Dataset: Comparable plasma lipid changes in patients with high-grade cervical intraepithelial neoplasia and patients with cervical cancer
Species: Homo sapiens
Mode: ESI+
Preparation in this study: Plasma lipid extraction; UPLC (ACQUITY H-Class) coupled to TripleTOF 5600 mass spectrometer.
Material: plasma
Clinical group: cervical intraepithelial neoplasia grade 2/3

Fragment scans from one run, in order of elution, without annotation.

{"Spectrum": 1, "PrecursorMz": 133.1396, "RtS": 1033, "peak_list": [[133.141,100],[133.137,53],[87.099,10],[87.097,6],[86.099,4],[87.110,4],[90.096,4],[115.134,4],[116.137,4],[59.075,2],[72.083,2],[86.105,2],[115.127,2]]}

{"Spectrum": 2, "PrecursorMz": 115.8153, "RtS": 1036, "peak_list": [[74.099,100],[72.082,5]]}

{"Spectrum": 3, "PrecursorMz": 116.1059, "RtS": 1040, "peak_list": [[74.098,100],[72.083,5]]}

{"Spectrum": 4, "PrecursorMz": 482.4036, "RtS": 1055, "peak_list": [[482.397,100],[482.403,89],[465.382,26],[465.373,15],[424.259,11],[465.367,11]]}

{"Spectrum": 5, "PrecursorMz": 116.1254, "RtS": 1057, "peak_list": [[74.099,100],[72.081,5]]}

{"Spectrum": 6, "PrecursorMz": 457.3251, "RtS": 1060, "peak_list": [[457.318,100],[457.331,62],[59.070,23],[173.035,23],[440.261,23],[179.035,15],[440.255,15]]}

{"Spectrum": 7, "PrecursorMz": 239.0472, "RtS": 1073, "peak_list": [[179.026,100],[239.046,94],[179.023,55],[179.030,52],[138.000,35],[180.994,29],[137.997,22]]}

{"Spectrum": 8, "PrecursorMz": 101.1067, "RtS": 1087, "peak_list": [[101.110,100],[101.105,61],[59.063,22],[59.072,11],[55.044,5],[58.042,5],[59.007,5],[59.076,5],[60.047,5],[83.003,5]]}

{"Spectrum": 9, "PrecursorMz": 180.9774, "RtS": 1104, "peak_list": [[180.975,100],[140.002,91],[98.976,82],[98.979,78],[180.981,69],[140.007,40],[98.970,31]]}

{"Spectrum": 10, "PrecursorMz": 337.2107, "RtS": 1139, "peak_list": [[337.213,100],[59.066,88],[59.061,52],[59.071,36],[59.077,16],[279.084,12],[254.116,8],[161.135,4],[172.108,4],[251.920,4]]}

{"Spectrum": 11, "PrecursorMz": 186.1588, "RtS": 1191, "peak_list": [[127.088,100],[186.159,72],[144.923,40],[101.105,32],[103.011,24],[126.018,24],[144.918,24],[145.054,24],[157.969,24]]}

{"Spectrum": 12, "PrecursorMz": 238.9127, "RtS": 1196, "peak_list": [[89.063,100],[133.088,100],[197.087,100],[197.129,100],[68.048,50],[133.098,50],[133.820,50],[139.044,50],[151.087,50],[234.243,50],[238.911,50]]}
